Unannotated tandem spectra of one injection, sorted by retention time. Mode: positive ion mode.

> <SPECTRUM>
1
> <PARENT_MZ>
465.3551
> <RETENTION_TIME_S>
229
447.3346   100; 405.3300   95; 407.2421   72; 169.0960   61; 195.0427   50; 299.2061   20

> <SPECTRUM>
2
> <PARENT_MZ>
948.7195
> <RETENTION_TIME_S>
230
948.7257   100; 814.5543   3; 184.0714   3; 931.6786   2; 945.6726   2; 931.7036   2
930.6327   2; 888.5326   1; 177.1213   1; 133.0911   1; 674.4048   1; 267.1770   1
177.1138   1; 89.0624   1

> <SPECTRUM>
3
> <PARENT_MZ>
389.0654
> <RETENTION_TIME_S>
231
195.0363   100; 116.9686   34; 371.0551   16; 389.0647   5; 134.9788   5

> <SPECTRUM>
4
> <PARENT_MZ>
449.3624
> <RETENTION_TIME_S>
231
449.3608   100; 345.0273   64; 431.0811   36; 195.0356   33; 431.3652   26; 343.0118   21
407.3454   20; 431.3549   15; 116.9690   15; 59.0643   11; 433.0926   10; 431.3359   10
133.1080   9; 59.0746   9; 125.0604   8; 165.1443   6; 389.3352   5

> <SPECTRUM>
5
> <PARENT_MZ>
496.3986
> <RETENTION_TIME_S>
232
419.3539   100; 461.3536   65; 461.3696   58; 153.0538   52; 478.3553   40; 450.3686   39
422.3737   38; 468.3827   37; 453.3307   26; 184.0722   23; 233.2197   19; 293.2116   16
155.0188   15; 104.1152   13; 390.3420   12; 82.0746   8; 123.1159   7

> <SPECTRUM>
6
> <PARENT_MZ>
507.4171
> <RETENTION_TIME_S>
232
195.0389   100; 507.4146   91; 489.3894   59; 447.3405   57; 489.4394   20; 472.2204   19

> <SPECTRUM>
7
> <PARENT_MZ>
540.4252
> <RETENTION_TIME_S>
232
540.4269   100; 340.3214   12; 522.2736   9; 523.4009   7; 505.3720   4; 421.3660   4
505.3920   3; 274.0650   3; 267.1179   3; 253.1094   3; 59.0652   3; 461.9527   2
253.0982   2; 165.0908   1

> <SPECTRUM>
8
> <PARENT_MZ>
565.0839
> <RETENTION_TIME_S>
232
371.0537   100; 195.0356   24; 329.0067   15; 565.0809   9; 310.9974   8

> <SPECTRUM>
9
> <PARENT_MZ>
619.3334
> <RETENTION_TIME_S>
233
195.0352   100; 619.3331   50; 116.9730   4

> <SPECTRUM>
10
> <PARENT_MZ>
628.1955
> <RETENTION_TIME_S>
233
355.0705   100; 371.1019   99; 628.1950   40; 445.1205   33; 223.0634   31; 281.0514   24
266.9993   24; 341.0184   22; 429.0898   20; 297.0827   11; 593.1587   10; 207.0321   8
611.1672   6

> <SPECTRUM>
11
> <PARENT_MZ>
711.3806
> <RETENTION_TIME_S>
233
538.0180   100; 616.0731   78; 266.9958   60; 355.0693   55; 600.0334   45; 341.0130   42
281.0473   36; 135.0621   33; 537.0137   32; 517.3528   29; 676.1185   28; 207.0320   26
223.0611   22; 651.1112   17; 599.0403   16; 285.0101   13; 197.0789   13; 427.0036   10
136.0648   9; 299.0605   8; 265.0203   8; 359.0301   8

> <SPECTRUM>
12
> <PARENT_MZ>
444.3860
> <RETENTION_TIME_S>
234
444.3858   100; 150.0880   25; 151.0756   11; 203.1821   6; 187.1444   5; 178.0905   5
119.0815   4; 120.0788   2

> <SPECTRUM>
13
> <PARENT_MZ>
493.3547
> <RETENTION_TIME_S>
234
433.3657   100; 363.3248   71; 153.0858   46; 475.3730   33; 251.1294   32; 433.3408   31
387.3291   29; 123.0798   28; 239.0026   23; 433.2718   21; 187.1087   20; 159.1162   19
387.3622   15; 95.0926   15; 349.3023   9; 163.1138   6

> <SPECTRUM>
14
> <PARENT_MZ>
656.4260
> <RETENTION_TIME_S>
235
195.0352   100; 656.4254   87; 462.3919   31; 444.3857   23; 445.3672   20; 609.3889   19
462.3235   17; 403.3609   14; 371.0959   12; 445.1171   10; 427.3594   10; 116.9674   10
217.0232   9; 177.1278   7; 461.3224   6; 431.3586   6; 371.1121   5; 418.3398   5
467.3759   4

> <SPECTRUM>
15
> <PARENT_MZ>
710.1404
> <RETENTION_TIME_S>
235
537.0186   100; 599.0341   53; 615.0662   37; 135.0617   36; 197.0794   35; 675.0965   25
650.1242   20; 537.0411   17; 615.0848   16; 525.0126   13; 520.9786   9; 463.0018   8
73.0473   4

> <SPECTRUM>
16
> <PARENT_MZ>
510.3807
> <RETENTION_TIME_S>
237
510.3752   100; 433.3385   74; 459.3534   47; 417.3359   38; 153.0546   34; 493.3580   32
431.3481   25; 125.0549   11; 449.9727   10; 400.9765   10; 389.3426   10; 195.1047   7

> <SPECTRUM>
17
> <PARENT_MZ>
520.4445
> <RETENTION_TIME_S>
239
195.0344   100; 196.0400   42; 462.3863   39; 445.3703   15; 59.0635   14; 502.3918   13
116.9661   12; 253.0949   7; 254.0912   5

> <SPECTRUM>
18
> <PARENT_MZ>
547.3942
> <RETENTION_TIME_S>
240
547.3964   100; 530.4323   39; 443.3467   13; 529.3859   9; 487.0356   5; 461.3575   4
530.4635   3; 292.1966   2; 292.2102   2; 529.4065   2; 487.3371   2; 465.3747   2

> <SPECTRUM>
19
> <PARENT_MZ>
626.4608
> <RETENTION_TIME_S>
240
626.4550   100; 493.3833   48; 437.3276   33; 591.4351   18; 327.1767   16; 609.4520   11
353.2019   10; 341.0185   10; 429.0965   9; 155.1069   8; 161.0938   6; 195.0356   5
327.1989   5; 550.4222   4; 490.3593   4; 465.3474   4; 449.1202   4; 432.3006   4
429.0804   4; 189.0831   3; 591.1967   2

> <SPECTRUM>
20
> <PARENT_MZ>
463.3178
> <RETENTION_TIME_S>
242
445.3871   100; 463.3158   37; 428.3663   31; 446.3755   24; 156.0647   20; 139.0431   13
151.0735   11; 165.0936   10; 203.1081   8; 179.0916   8; 403.3583   6; 195.0385   6
204.1105   6; 417.3568   5; 179.0700   5; 167.0869   5; 297.1083   5; 157.0695   5
308.3033   4; 191.1044   4; 251.1117   4; 446.1492   4

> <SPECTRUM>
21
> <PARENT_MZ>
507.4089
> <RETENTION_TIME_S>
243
489.4116   100; 447.3463   90; 429.3279   27; 195.0350   26; 507.4090   20; 465.3590   20
462.3974   20; 289.1739   16; 489.3900   16; 383.3246   14; 447.3731   12; 342.0339   9
317.1035   8; 419.3578   5; 401.3452   5

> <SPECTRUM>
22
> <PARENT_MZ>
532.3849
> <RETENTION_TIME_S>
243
532.3848   100; 313.2738   36; 515.4077   31; 325.3097   25; 259.1518   22; 370.3250   20
167.1407   8; 184.9789   6; 353.3094   6; 129.0562   5; 71.0902   5; 125.1322   3
361.3099   3; 167.1854   2

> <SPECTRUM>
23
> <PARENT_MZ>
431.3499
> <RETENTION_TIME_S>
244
237.0821   100; 195.0351   64; 431.3520   44; 116.9681   25; 134.9759   7; 167.0697   5

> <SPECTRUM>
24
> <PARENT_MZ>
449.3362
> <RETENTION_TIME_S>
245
59.0627   100; 116.9649   23; 195.0346   23; 196.0396   15; 431.0155   11; 153.0536   7

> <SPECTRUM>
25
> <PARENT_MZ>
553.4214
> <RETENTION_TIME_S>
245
553.4215   100; 59.0648   24; 69.0737   6

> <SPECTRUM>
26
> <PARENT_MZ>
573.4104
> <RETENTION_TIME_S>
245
573.4044   100; 195.0373   23; 555.4328   9; 59.0622   3; 531.4305   3; 379.3647   2
195.8224   2; 401.1784   1

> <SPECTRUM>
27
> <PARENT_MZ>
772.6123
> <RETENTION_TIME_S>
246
631.4958   100; 754.4998   43; 772.6047   36; 184.0730   19; 613.4803   18; 293.2135   15
491.3716   10; 531.4041   7; 738.5092   5; 654.4153   5; 754.5934   5; 654.4020   4
429.2032   4

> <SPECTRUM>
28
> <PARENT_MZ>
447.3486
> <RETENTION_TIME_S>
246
429.3660   100; 253.0928   69; 195.0392   55; 389.0672   25; 430.3724   21; 207.1404   15
195.0751   14; 181.0504   14; 195.0511   11; 343.0131   9; 341.0174   9; 151.0794   9
233.1553   8; 116.9744   5; 321.2076   5; 139.0767   4

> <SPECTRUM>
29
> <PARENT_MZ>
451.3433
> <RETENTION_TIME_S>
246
434.3373   100; 390.9769   34; 167.0704   22; 433.0242   18; 59.0633   17; 315.1965   12
433.3516   12; 137.1261   7; 433.3369   6; 213.1409   4

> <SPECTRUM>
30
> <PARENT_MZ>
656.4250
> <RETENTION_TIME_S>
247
195.0363   100; 656.4210   72; 462.4008   35; 444.3793   22; 445.3736   9; 603.5069   8
427.3647   8; 444.4165   6; 196.0412   5; 165.0904   5; 639.2999   5; 621.2816   5
587.4653   5; 116.9675   4; 463.1593   4

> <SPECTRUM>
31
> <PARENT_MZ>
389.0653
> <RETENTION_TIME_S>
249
195.0359   100; 116.9682   33; 371.0551   16; 134.9782   5; 389.0637   4

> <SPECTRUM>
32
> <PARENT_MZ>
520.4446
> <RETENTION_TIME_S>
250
502.3598   100; 59.0627   63; 502.4242   29; 503.3004   19; 60.0819   18; 253.0758   14
502.4582   11; 484.3442   11; 442.3537   11; 60.0634   11; 194.0778   9; 471.2876   7
200.1697   7; 137.0624   6; 442.3398   5; 236.1240   5; 165.0536   4; 264.2684   4

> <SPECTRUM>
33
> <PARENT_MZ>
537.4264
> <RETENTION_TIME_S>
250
537.4250   100; 59.0647   29; 195.0391   3

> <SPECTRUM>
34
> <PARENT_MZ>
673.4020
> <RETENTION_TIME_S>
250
195.0358   100; 673.4093   46

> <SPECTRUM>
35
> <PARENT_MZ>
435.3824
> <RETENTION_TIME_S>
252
435.3815   100; 417.3691   51; 417.3836   34; 195.0315   30; 389.3384   24; 417.3367   20
352.1953   17; 399.3272   14; 418.3772   13; 171.1158   10; 177.1660   10; 389.3491   10
203.1096   9; 203.1780   9; 184.0676   9; 314.9904   9; 151.0744   8; 123.1158   7
121.0983   7; 393.2374   6; 365.2605   6; 153.0570   6

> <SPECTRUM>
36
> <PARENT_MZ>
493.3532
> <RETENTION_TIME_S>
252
433.2551   100; 351.2549   95; 415.3254   49; 476.3692   30; 253.1385   22; 433.2055   22
147.1185   8; 415.3100   7; 405.3676   7

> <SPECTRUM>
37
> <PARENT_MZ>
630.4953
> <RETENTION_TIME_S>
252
630.4888   100; 373.1006   40; 285.2457   35; 439.3327   30; 357.0627   27; 463.3745   20
561.4491   18; 357.0779   15; 351.2522   15; 372.1015   14; 355.0670   14; 579.4532   13
612.4424   12; 447.1186   12; 267.0020   10; 225.0612   10; 371.1082   9; 510.2322   8
223.0634   8; 227.1258   7; 293.2127   6; 267.1708   6

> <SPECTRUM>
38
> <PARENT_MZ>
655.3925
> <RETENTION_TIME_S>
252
195.0363   100; 655.3990   24; 638.3184   17; 116.9682   12; 638.2889   7; 341.0208   6
461.3662   5; 114.9585   5

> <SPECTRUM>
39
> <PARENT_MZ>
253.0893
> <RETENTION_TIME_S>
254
195.0357   100; 116.9679   76; 59.0637   43; 134.9789   8; 253.0914   6; 152.9883   4

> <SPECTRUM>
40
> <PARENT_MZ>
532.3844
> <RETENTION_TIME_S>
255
532.3881   100; 370.3334   46; 472.1917   12; 353.2973   8; 325.3032   8; 227.2013   4
195.0355   4

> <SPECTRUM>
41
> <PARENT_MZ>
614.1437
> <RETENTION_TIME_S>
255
579.1036   100; 614.1352   73; 400.9837   43; 505.0895   43; 415.0403   43; 563.0779   40
341.0137   37; 475.0022   36; 489.0643   35; 357.0500   25; 281.0548   23; 489.0457   15
223.0667   14; 207.0348   13; 597.1161   13; 597.0902   9; 597.1350   9; 301.0594   8
297.0862   8; 431.0739   7; 326.9603   4

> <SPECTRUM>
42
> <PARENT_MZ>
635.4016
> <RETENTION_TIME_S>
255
195.0353   100; 635.4007   32; 575.2953   10; 116.9686   8

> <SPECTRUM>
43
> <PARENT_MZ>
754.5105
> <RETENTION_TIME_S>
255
613.4774   100; 694.5793   71; 736.4810   51; 463.2865   38; 719.4925   31; 677.4411   24
605.4764   23; 595.4661   23; 737.5105   19; 696.5092   19; 677.2777   18; 613.5099   17
605.5025   17; 257.1809   15; 209.1263   14; 91.0604   7; 736.5069   6; 153.0892   6
302.0870   4

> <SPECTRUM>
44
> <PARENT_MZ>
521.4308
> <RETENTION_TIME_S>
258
521.4306   100; 281.0512   63; 503.3617   48; 223.0627   38; 207.0324   29; 461.3573   29
59.0635   24; 299.0627   17; 443.3651   12; 289.2926   9; 479.3763   8; 461.2637   8
400.9794   7; 503.1062   6; 417.0328   6; 307.2925   5; 283.0550   5; 177.0515   4
377.3427   4; 297.0833   3; 195.0337   3

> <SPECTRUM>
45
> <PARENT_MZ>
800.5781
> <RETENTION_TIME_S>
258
800.5687   100; 782.5643   22; 184.0733   10; 455.3376   2; 764.5217   2; 391.2509   1
409.2591   1; 641.5064   1; 615.5057   1; 765.5671   1; 589.4850   1

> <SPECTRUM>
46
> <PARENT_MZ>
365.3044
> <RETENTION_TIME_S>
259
365.3027   100; 195.0356   5; 347.3306   3; 136.0832   2; 116.9660   2

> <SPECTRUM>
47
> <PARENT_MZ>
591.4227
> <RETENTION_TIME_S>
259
591.4243   100; 503.3303   19; 573.4142   12; 550.2342   9; 195.0357   5; 574.4144   5
473.3219   4; 573.3627   4; 303.1632   3; 531.3834   3; 461.3363   2; 139.0392   1
116.9675   1; 503.3687   1; 407.2675   1

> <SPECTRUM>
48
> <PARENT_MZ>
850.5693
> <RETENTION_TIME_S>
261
184.0734   100; 521.3450   46; 815.5927   45; 690.4822   34; 505.3495   28; 716.5063   27
832.5242   25; 791.5078   20; 678.4584   19; 832.6196   19; 781.5740   16; 727.4689   16
832.5750   15; 631.5018   14; 293.2166   14; 195.0349   13; 815.2346   12; 815.5447   12
797.1870   12; 787.5817   12; 383.2439   11; 678.4969   11

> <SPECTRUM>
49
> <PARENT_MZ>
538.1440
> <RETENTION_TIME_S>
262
223.0629   100; 281.0509   85; 207.0315   48; 521.1168   36; 538.1445   23; 299.0619   18
297.0835   13; 503.1102   8; 225.0411   7

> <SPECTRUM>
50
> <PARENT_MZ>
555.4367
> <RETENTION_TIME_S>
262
555.4306   100; 59.0632   22; 537.5192   16; 195.0384   11; 266.9971   9; 372.1053   9
493.2515   6; 435.2305   6; 537.4374   4; 477.3524   4; 371.1128   4; 208.0387   3
537.2593   2; 496.2668   2

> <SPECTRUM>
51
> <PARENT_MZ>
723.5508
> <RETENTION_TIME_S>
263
723.5453   100; 705.5091   25; 529.3304   4; 654.4828   3; 217.0197   3; 59.0687   3
189.1278   2; 423.2580   1

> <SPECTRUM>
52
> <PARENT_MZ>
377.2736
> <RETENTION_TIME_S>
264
377.2742   100; 256.9631   14; 256.1685   4; 98.9751   3

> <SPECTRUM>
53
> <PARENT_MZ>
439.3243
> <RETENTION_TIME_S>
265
439.3233   100; 289.1825   27; 121.1053   10; 231.1397   8; 135.1263   8; 165.0906   7
421.3046   7; 245.1600   6; 135.1329   6; 177.1646   5; 319.1868   5; 245.1500   4
95.0844   4; 205.1211   4; 195.0370   3; 379.2287   3; 167.0672   3; 285.1924   2
229.1564   2; 219.1402   2; 137.1334   2

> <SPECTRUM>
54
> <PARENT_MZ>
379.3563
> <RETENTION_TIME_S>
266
338.3409   100; 379.3557   77; 149.0219   26; 361.3516   15; 321.3128   10; 163.1545   7
226.2160   6; 99.0434   6; 251.2354   5; 149.1306   5; 214.9580   4; 55.0562   4

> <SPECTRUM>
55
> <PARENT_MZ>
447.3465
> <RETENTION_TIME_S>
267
429.3713   100; 447.3483   61; 387.3622   30; 177.0907   27; 401.3773   8; 411.3640   7
303.2341   6; 165.0905   5; 317.2477   5; 405.3648   5; 191.1438   5; 137.0961   5
359.2949   4; 221.1516   4

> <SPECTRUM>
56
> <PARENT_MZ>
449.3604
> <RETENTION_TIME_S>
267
449.3654   100; 379.3623   53; 431.3541   38; 431.3827   34; 407.3494   19; 389.3440   19
371.3289   18; 391.3256   9; 389.3608   9; 389.3810   9; 360.3079   9; 141.0538   8
178.0948   6; 149.0627   6; 165.0755   4; 71.0877   4; 125.0565   4; 407.3716   3
177.0859   2

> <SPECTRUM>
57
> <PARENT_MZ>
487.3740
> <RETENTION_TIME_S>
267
487.3778   100; 469.3700   26; 445.3738   20; 427.0051   15; 469.3369   12; 324.9040   8
195.0346   6; 445.3506   4; 233.0067   4; 443.3515   3; 427.0281   3; 177.0990   3
146.8716   2; 415.3034   1

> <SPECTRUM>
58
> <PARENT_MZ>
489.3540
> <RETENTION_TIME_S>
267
489.3470   100; 429.3333   75; 429.0924   13; 400.9851   13; 429.0237   10; 429.3788   7
163.0474   6; 341.0096   6; 195.0318   4

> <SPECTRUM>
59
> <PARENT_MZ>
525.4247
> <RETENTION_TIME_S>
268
484.3512   100; 184.0739   36; 525.4190   35; 59.0644   26; 484.3789   17; 448.3480   16

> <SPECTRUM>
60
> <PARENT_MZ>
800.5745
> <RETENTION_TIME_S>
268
800.5727   100; 782.5651   65; 184.0730   17; 338.3419   5; 463.3796   5; 445.3664   3

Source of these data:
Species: Rattus norvegicus
Study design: Plasma from obese breast cancer survivors in a clinical weight loss study (low carbohydrate or low fat diet) was profiled by LC-MS, alongside rat plasma and mammary fat pad tissue from a parallel weight loss model.
Sample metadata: method: QTOF positive mode; material: mammary gland fat pad
Title: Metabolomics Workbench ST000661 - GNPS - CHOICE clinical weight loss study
